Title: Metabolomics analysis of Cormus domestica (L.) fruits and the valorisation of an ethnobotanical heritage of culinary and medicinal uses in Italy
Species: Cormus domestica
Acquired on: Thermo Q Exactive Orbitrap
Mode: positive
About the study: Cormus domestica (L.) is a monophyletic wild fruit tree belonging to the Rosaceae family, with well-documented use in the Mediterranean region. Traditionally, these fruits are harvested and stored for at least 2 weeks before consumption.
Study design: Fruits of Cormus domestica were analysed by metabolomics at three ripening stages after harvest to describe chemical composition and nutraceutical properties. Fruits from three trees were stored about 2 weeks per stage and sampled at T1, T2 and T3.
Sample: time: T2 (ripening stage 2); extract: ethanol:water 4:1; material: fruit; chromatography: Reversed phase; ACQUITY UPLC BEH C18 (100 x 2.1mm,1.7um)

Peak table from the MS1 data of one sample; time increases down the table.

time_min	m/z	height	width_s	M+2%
0.71	216.019	5.5e6	6	-
0.71	241.154	4.1e6	14	-
0.71	171.029	1.9e6	7	-
0.71	220.041	1.2e6	7	-
0.71	437.972	1.2e6	5	-
0.72	268.066	3.4e6	7	-
0.72	275.073	8.2e6	6	7
0.72	121.039	3.8e6	5	-
0.72	365.105	3.6e6	1	-
0.72	228.084	2.0e6	5	-
0.72	164.054	1.5e6	12	-
0.73	261.094	7.2e6	12	-
0.73	319.100	6.7e6	6	-
0.73	273.021	5.1e6	5	-
0.73	286.092	2.3e6	7	-
0.73	314.144	1.9e6	7	-
0.73	312.129	1.3e6	9	-
0.73	332.134	1.1e6	4	-
0.75	134.996	1.1e6	17	-
0.76	157.047	4.5e6	9	-
0.76	390.137	1.5e6	6	-
0.77	116.986	2.1e6	19	-
0.77	308.019	1.2e6	11	-
0.78	439.178	9.0e6	4	-
0.78	139.075	1.2e6	16	-
0.78	172.977	1.1e6	14	-
0.79	113.059	1.1e7	2	-
0.79	132.958	1.3e6	19	-
0.79	293.054	1.2e6	20	-
0.79	365.105	9.0e6	1	-
0.79	247.058	5.7e6	2	-
0.79	331.079	4.5e6	1	-
0.79	383.116	2.1e6	1	-
0.79	288.989	1.6e6	1	-
0.79	265.023	1.5e6	20	-
0.79	360.150	1.2e6	1	-
0.79	280.995	1.2e6	15	-
0.79	287.990	1.1e6	2	-
0.80	173.028	1.5e6	16	-
0.80	141.018	1.2e6	66	-
0.82	365.105	3.7e6	1	-
0.82	393.136	1.7e6	9	-
0.85	136.075	1.9e6	19	-
0.85	153.054	1.2e6	26	-
0.85	214.059	1.1e6	10	-
0.86	180.102	3.5e6	6	-
0.87	170.045	3.8e6	11	-
0.87	117.091	1.5e6	13	-
0.87	210.037	4.9e6	11	-
0.87	157.083	1.7e6	10	-
0.87	173.081	1.3e6	10	-
0.87	135.101	1.1e6	13	-
0.88	142.050	1.6e6	12	-
0.88	188.055	5.6e6	11	-
0.89	365.105	2.5e6	1	-
0.90	257.063	1.3e6	7	-
0.91	172.066	1.3e6	7	-
0.92	149.044	3.0e6	17	-
0.92	141.958	1.7e6	15	-
0.92	271.263	1.5e6	135	-
0.92	149.961	1.2e6	14	-
0.92	157.049	1.2e6	4	-
0.93	166.071	3.3e6	9	-
0.93	102.970	1.9e6	17	-
0.93	149.002	1.1e6	15	-
0.93	149.081	2.9e6	12	-
0.94	219.026	7.6e6	1	-
0.94	365.105	7.0e6	1	-
0.94	163.976	3.0e6	14	-
0.94	317.084	3.0e6	6	-
0.94	383.115	2.0e6	2	-
0.94	273.094	1.8e6	17	-
0.94	159.013	1.7e6	17	-
0.94	287.990	1.5e6	1	-
0.94	121.966	1.4e6	3	-
0.94	407.116	1.3e6	5	-
0.94	333.115	1.3e6	20	-
0.94	288.989	1.3e6	1	-
0.94	149.953	1.3e6	6	-
0.94	140.952	1.2e6	15	-
0.95	169.013	1.5e6	5	-
0.97	365.105	3.0e6	1	-
0.98	147.049	1.1e6	5	-
0.99	214.096	1.3e6	4	-
0.99	249.118	2.7e6	8	16
1.00	219.026	8.8e6	2	-
1.00	198.994	8.3e6	8	62
1.00	365.105	6.4e6	2	-
1.00	301.089	5.4e6	12	-
1.00	315.128	4.4e6	7	-
1.00	155.046	3.7e6	8	-
1.00	202.990	3.3e6	8	-
1.00	140.068	2.7e6	4	-
1.00	124.966	2.5e6	3	-
1.00	287.990	2.4e6	3	-
1.00	117.056	2.0e6	7	-
1.00	383.115	1.6e6	2	-
1.00	217.107	1.6e6	8	-
1.00	152.960	1.4e6	5	-
1.00	112.966	1.2e6	3	-
